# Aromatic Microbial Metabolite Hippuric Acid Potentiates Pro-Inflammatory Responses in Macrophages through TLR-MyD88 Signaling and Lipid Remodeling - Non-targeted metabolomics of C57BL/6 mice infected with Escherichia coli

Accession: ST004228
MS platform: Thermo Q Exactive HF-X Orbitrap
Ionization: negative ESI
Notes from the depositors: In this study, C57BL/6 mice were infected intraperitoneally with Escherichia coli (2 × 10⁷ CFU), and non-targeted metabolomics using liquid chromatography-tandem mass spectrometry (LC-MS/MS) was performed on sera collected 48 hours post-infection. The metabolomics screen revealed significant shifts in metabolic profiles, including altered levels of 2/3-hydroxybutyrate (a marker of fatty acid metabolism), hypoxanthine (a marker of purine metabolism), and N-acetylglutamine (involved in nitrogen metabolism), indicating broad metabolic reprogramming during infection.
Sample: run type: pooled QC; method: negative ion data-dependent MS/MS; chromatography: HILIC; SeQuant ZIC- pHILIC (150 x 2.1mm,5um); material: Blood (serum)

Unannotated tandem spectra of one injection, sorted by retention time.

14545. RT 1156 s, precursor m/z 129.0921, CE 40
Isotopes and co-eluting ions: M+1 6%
LARGE [> 33 %]: 129.0924 | MEDIUM [8–33 %]: 84.3667 90.4507 53.2724 97.4901 52.8330

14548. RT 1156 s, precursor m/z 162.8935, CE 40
LARGE [> 33 %]: 162.8935 133.0659 116.9209 | MEDIUM [8–33 %]: 56.9955 122.9675 147.0815

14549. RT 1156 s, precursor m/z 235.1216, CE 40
LARGE [> 33 %]: 220.1471 | MEDIUM [8–33 %]: 235.1207 216.9243 177.0923 78.9591 205.1232 61.9882 | SMALL [≤ 8 %]: 190.8489 218.0945 178.0998 207.1385 156.9361 156.8943

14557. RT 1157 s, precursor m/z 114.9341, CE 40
LARGE [> 33 %]: 114.9340 97.9313 | SMALL [≤ 8 %]: 71.0505

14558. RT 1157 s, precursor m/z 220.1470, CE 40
LARGE [> 33 %]: 220.1476 | MEDIUM [8–33 %]: 205.1236 | SMALL [≤ 8 %]: 148.0529 116.9286 177.1278 55.0365 185.8225 166.0481 55.0445

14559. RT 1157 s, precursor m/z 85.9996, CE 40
LARGE [> 33 %]: 85.9997 | MEDIUM [8–33 %]: 82.9400 | SMALL [≤ 8 %]: 70.0085

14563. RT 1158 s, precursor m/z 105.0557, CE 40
LARGE [> 33 %]: 80.9542 72.5531 54.0685 55.6958

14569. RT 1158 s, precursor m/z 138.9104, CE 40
LARGE [> 33 %]: 115.9208 138.9103 | MEDIUM [8–33 %]: 109.0249 102.0422

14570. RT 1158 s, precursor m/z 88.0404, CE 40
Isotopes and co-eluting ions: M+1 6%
LARGE [> 33 %]: 88.0404 | MEDIUM [8–33 %]: 54.8373 79.6393 59.3904

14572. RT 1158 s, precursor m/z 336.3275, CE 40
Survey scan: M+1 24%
LARGE [> 33 %]: 336.3286 116.9286 | MEDIUM [8–33 %]: 228.0107 304.2439 78.9594 58.0297 227.9890 277.1889 237.3000 148.0438 168.1054

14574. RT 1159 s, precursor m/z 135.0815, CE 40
LARGE [> 33 %]: 135.0812 | MEDIUM [8–33 %]: 99.9251 109.0054

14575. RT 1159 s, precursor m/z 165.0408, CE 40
LARGE [> 33 %]: 149.0096 121.0296 | MEDIUM [8–33 %]: 165.0408 74.9908 | SMALL [≤ 8 %]: 150.0328 147.8926 136.0528 83.0421 65.0260

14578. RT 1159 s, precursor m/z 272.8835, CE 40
LARGE [> 33 %]: 116.9286 272.8837 | SMALL [≤ 8 %]: 254.8725 236.8617

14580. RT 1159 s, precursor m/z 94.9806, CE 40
LARGE [> 33 %]: 77.9696

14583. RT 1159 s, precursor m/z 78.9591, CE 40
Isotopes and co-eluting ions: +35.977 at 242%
LARGE [> 33 %]: 78.9591 | SMALL [≤ 8 %]: 56.0432 74.1575

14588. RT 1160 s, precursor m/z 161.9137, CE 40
LARGE [> 33 %]: 115.9207 | MEDIUM [8–33 %]: 161.9138

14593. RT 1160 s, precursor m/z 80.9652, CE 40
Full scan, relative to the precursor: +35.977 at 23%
LARGE [> 33 %]: 80.9652 | MEDIUM [8–33 %]: 78.9589 | SMALL [≤ 8 %]: 75.9865 63.8946

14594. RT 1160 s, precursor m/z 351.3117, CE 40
LARGE [> 33 %]: 116.9286 | MEDIUM [8–33 %]: 78.9590 342.3054 174.9567 230.0149 | SMALL [≤ 8 %]: 117.9280 156.9462 178.8816 62.9642 99.9254

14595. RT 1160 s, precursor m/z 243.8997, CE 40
LARGE [> 33 %]: 61.9883 243.8995 | MEDIUM [8–33 %]: 197.9071 | SMALL [≤ 8 %]: 78.0633 60.0364

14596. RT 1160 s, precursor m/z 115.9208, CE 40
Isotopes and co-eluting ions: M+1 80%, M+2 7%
LARGE [> 33 %]: 115.9207 99.9259 | MEDIUM [8–33 %]: 100.3670 97.9996 | SMALL [≤ 8 %]: 54.2131

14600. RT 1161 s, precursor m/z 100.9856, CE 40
LARGE [> 33 %]: 56.9956 60.9929

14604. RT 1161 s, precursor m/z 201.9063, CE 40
LARGE [> 33 %]: 116.9286 | SMALL [≤ 8 %]: 99.9257

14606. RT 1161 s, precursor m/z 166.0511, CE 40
LARGE [> 33 %]: 166.0542 79.9574 | SMALL [≤ 8 %]: 80.9651 68.9956

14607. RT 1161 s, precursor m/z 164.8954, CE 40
LARGE [> 33 %]: 164.8955 149.0095 121.0296 | MEDIUM [8–33 %]: 74.9905 | SMALL [≤ 8 %]: 147.8926 136.0536 71.9134 158.8312 105.1417

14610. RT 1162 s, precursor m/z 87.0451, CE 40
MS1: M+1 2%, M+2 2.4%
LARGE [> 33 %]: 78.9591 | MEDIUM [8–33 %]: 87.0453

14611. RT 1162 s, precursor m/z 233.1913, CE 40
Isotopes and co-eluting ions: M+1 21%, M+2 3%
LARGE [> 33 %]: 233.1918 | SMALL [≤ 8 %]: 203.1448 214.9279 78.9595 102.0891 52.9673

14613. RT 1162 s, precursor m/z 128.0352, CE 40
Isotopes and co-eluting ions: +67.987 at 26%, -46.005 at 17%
LARGE [> 33 %]: 128.0346 62.0146 105.5528

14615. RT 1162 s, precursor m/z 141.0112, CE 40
LARGE [> 33 %]: 141.0112 | MEDIUM [8–33 %]: 94.2708 103.5386 87.8605 52.6283 59.3536

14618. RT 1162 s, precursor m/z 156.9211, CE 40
LARGE [> 33 %]: 78.9591 | MEDIUM [8–33 %]: 116.9286 | SMALL [≤ 8 %]: 138.9104 156.9211 115.9208

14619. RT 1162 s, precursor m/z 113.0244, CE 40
LARGE [> 33 %]: 68.9957 | MEDIUM [8–33 %]: 74.4295 62.5767 70.0551 78.8448
